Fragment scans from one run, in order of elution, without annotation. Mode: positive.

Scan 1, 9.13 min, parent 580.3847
89.060 125
117.089 389
175.135 240
200.128 116
255.235 250
280.269 178
282.295 134
324.292 104
577.376 266
580.387 999

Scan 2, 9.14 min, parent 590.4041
117.090 95
186.127 136
310.310 102
311.301 81
587.401 107
587.549 999
588.403 124
588.554 386
588.718 72
590.405 327

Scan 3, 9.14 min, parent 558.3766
87.044 204
124.087 386
190.904 246
371.238 201
429.381 178
539.434 197
540.406 144
556.371 371
556.439 325
558.379 999

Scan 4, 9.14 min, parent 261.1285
142.942 29
193.921 51
199.077 45
217.097 77
219.122 45
226.156 56
240.158 46
247.090 42
249.128 53
261.131 999

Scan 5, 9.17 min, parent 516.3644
169.039 586
176.964 448
217.107 528
269.183 402
429.122 517
463.541 402
494.818 344
509.345 413
513.510 402
514.341 999

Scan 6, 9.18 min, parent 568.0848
281.296 140
282.280 990
283.283 276
299.303 163
309.324 168
310.311 999
311.315 255
327.339 187
565.570 956
566.570 467

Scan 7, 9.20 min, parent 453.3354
80.947 74
98.978 77
153.090 81
171.138 61
187.037 470
188.054 61
220.120 61
287.010 56
391.351 59
453.332 999

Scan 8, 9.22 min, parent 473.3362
98.983 925
116.996 181
137.007 91
151.076 86
176.913 65
211.070 65
267.168 200
431.364 188
471.329 755
473.342 999

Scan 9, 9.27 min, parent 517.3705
87.043 88
89.060 53
177.120 55
180.880 59
190.901 87
227.002 56
227.197 67
429.135 56
515.354 999
517.371 590

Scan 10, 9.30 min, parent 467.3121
111.109 578
126.048 999
139.051 526
231.187 526
277.091 561
325.015 894
362.726 684
447.325 613
451.368 631
453.346 526

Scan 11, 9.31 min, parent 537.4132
133.084 114
182.122 157
281.298 180
282.277 999
283.283 379
284.287 114
299.305 199
461.942 176
535.325 134
537.416 568

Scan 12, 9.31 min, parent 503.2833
83.087 64
104.011 53
237.149 60
298.717 55
374.786 61
399.235 64
501.240 77
501.376 333
501.488 56
503.283 999

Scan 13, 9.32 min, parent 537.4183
175.146 117
256.266 234
281.315 139
282.278 999
299.310 166
382.871 108
489.810 105
534.991 170
535.335 216
537.418 475

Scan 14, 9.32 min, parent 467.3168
177.173 301
181.040 278
233.073 349
239.154 404
279.169 317
397.990 404
451.346 420
465.227 428
465.259 317
467.312 999

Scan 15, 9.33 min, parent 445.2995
130.046 89
179.071 106
254.760 97
289.292 86
293.246 86
301.175 100
399.238 132
443.298 681
443.335 999
445.300 527

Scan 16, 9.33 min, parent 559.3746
124.087 411
149.096 71
165.085 76
190.900 71
299.108 84
515.305 218
540.427 73
556.533 118
557.114 76
559.383 999

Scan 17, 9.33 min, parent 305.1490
91.054 999
189.140 406
203.202 829
303.101 423

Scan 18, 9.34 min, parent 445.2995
87.044 77
89.061 92
261.219 87
301.186 110
307.293 110
375.293 85
400.233 136
409.374 92
443.330 999
445.305 606

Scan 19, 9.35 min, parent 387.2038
91.054 69
175.131 58
216.074 82
254.844 106
340.833 61
341.189 311
356.236 61
384.806 56
385.301 476
387.199 999

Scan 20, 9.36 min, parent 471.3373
154.007 91
341.188 72
342.692 59
428.995 65
440.291 76
468.485 63
468.540 104
469.331 119
469.430 63
471.333 999

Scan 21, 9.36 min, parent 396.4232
85.101 67
89.046 62
196.131 71
200.198 69
227.204 62
270.279 83
295.198 83
351.299 78
394.313 87
396.421 999

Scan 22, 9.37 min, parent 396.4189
172.163 73
199.069 65
227.061 43
256.266 84
269.304 57
296.305 39
299.166 112
307.299 45
394.205 67
396.423 999

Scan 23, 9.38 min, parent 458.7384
149.017 769
190.896 692
233.235 641
315.176 666
346.271 999
355.250 845
416.423 845
443.293 666
450.105 666
456.287 973

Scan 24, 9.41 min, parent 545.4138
87.046 500
111.083 402
117.096 445
181.939 434
244.168 337
287.946 348
355.077 337
542.394 478
543.374 999
543.436 391

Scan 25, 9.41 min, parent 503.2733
147.126 87
174.011 52
281.046 52
284.164 48
308.332 66
371.220 87
442.890 87
478.514 77
485.328 56
501.373 999

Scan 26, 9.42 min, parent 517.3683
89.057 40
98.982 49
299.064 39
303.982 53
365.061 37
386.218 43
479.341 59
480.019 51
515.356 671
517.372 999

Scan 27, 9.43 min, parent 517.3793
137.135 62
166.090 57
181.948 57
192.888 55
210.102 55
334.851 75
434.915 60
513.961 68
515.355 999
517.372 992

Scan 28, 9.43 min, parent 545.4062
81.032 89
161.132 108
165.092 164
235.098 103
285.135 105
325.053 89
355.417 86
479.321 142
497.147 108
545.401 999

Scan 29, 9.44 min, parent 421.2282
82.944 419
146.906 370
153.099 403
165.094 612
219.207 354
239.144 435
321.134 934
322.128 419
331.204 483
419.279 999

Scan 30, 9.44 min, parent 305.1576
80.948 82
91.054 120
113.061 41
158.998 47
170.108 43
213.241 51
303.097 33
303.146 145
303.312 41
305.155 999

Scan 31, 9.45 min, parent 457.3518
97.064 59
138.010 44
151.000 44
314.994 45
396.222 56
410.407 50
441.286 50
442.327 62
455.300 47
457.349 999

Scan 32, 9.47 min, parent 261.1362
90.978 581
177.091 604
191.871 441
204.070 465
217.063 627
226.152 999
231.024 534
234.087 395
235.073 697
236.059 557

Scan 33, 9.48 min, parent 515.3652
98.987 999
177.960 610
188.831 519
454.951 454
470.320 558
494.870 636
512.505 428
513.336 506
513.365 545
513.425 493

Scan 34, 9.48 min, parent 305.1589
119.085 46
149.099 38
152.145 49
176.892 48
212.236 67
220.009 33
238.917 29
280.906 29
303.035 46
305.159 999

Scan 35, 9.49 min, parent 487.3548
163.063 81
259.071 61
424.406 73
442.156 63
468.354 63
484.669 71
485.084 98
485.108 93
485.362 126
487.360 999

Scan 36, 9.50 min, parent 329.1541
83.089 92
90.978 80
133.072 80
187.210 78
190.099 66
195.073 66
283.161 104
327.215 135
327.385 270
329.156 999

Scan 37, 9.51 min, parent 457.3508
97.092 595
109.106 574
113.063 893
172.038 680
262.837 574
410.124 659
411.274 786
413.244 595
439.974 680
455.326 999

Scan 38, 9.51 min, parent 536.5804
87.082 140
133.082 114
282.279 735
283.274 121
283.289 134
299.309 258
371.168 166
533.374 356
534.355 137
536.574 999

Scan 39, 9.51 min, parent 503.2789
175.900 65
457.275 214
458.276 75
465.007 59
485.877 73
501.279 73
501.329 234
501.376 926
501.475 67
503.285 999

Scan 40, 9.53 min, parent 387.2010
98.976 44
200.068 51
215.089 55
283.155 57
341.188 143
369.341 41
371.226 65
384.707 44
385.293 489
387.197 999

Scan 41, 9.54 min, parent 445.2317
107.968 81
123.082 53
199.081 81
226.115 60
299.166 65
341.168 58
399.232 136
417.216 51
420.295 53
443.333 999

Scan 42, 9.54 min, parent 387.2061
202.074 213
299.066 193
324.321 193
339.340 290
341.189 232
371.224 232
385.168 206
385.257 999
385.292 567
385.697 187

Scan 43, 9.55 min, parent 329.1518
91.052 51
162.907 81
163.043 76
207.131 87
283.156 53
284.152 67
327.214 62
327.344 62
327.403 90
329.155 999

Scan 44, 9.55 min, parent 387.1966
98.983 65
207.108 75
297.274 101
325.341 71
341.202 151
371.227 82
385.190 73
385.255 348
385.296 408
387.199 999

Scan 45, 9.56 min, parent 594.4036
81.037 80
115.076 97
135.118 75
283.283 75
311.292 73
327.333 113
344.220 73
591.399 177
592.410 219
594.403 999

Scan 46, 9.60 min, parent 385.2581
87.045 162
89.056 131
213.062 131
283.146 136
341.191 157
371.201 136
383.220 241
383.275 999
383.324 220
383.446 173

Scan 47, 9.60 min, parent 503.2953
123.038 81
173.115 169
179.033 130
276.935 94
359.211 84
418.988 185
483.397 110
485.356 114
501.337 269
501.377 999

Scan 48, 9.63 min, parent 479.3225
97.064 123
98.983 411
133.085 110
148.925 104
153.001 83
268.933 86
311.129 208
459.277 116
477.279 162
479.324 999

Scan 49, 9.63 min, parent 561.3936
124.088 88
165.091 217
282.279 270
299.314 138
310.307 94
397.421 79
515.334 84
559.383 999
559.512 191
561.399 926

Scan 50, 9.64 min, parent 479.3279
98.984 999
99.055 164
124.938 131
133.094 143
267.170 229
277.169 123
283.259 123
438.491 143
460.288 119
476.328 168

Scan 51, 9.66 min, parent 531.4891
189.048 126
208.918 137
223.096 118
292.989 156
319.150 114
471.277 137
505.517 149
529.406 297
529.868 126
531.493 999

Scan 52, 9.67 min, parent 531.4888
190.902 156
211.085 60
281.139 78
322.978 62
372.167 62
427.966 68
528.420 80
528.869 86
529.341 78
531.481 999

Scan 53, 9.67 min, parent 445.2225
149.024 141
219.125 141
250.999 103
317.170 117
325.987 131
341.200 178
399.240 319
400.233 131
443.300 848
443.333 999

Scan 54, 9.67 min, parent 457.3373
186.902 416
203.094 566
289.154 999
349.128 399
403.289 516
404.295 399
411.263 782
411.317 350
455.274 533
455.335 649

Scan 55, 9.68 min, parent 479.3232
89.061 117
98.984 619
244.846 82
255.155 103
267.171 85
419.248 76
435.360 151
436.366 80
476.309 78
479.325 999

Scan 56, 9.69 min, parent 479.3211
89.061 135
98.984 545
226.218 103
311.139 167
373.700 78
422.247 80
435.367 110
476.306 87
476.334 124
479.323 999

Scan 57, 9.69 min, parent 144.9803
121.936 47
121.966 999
122.968 50
131.960 111
144.982 184

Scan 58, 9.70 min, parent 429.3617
90.976 69
165.087 208
176.084 101
177.090 178
230.180 86
232.152 79
241.221 73
311.299 103
427.180 69
427.306 999

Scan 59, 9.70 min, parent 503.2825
121.056 54
225.025 53
287.168 50
318.189 47
342.241 67
365.108 50
457.283 181
500.349 53
501.379 440
503.283 999

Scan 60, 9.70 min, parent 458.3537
115.074 154
121.066 101
208.215 164
243.071 179
289.151 203
327.153 125
381.275 198
387.236 111
411.272 101
458.351 999

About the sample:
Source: Homo sapiens
Instrument: maXis impact HD
Method: reverse-phase C18 LC-MS, maXis Impact HD qTOF
Extract: 90% ethanol-water
Material: stool (fecal swab)
Study: American Gut Phase 1 - Metabolomics
Accession: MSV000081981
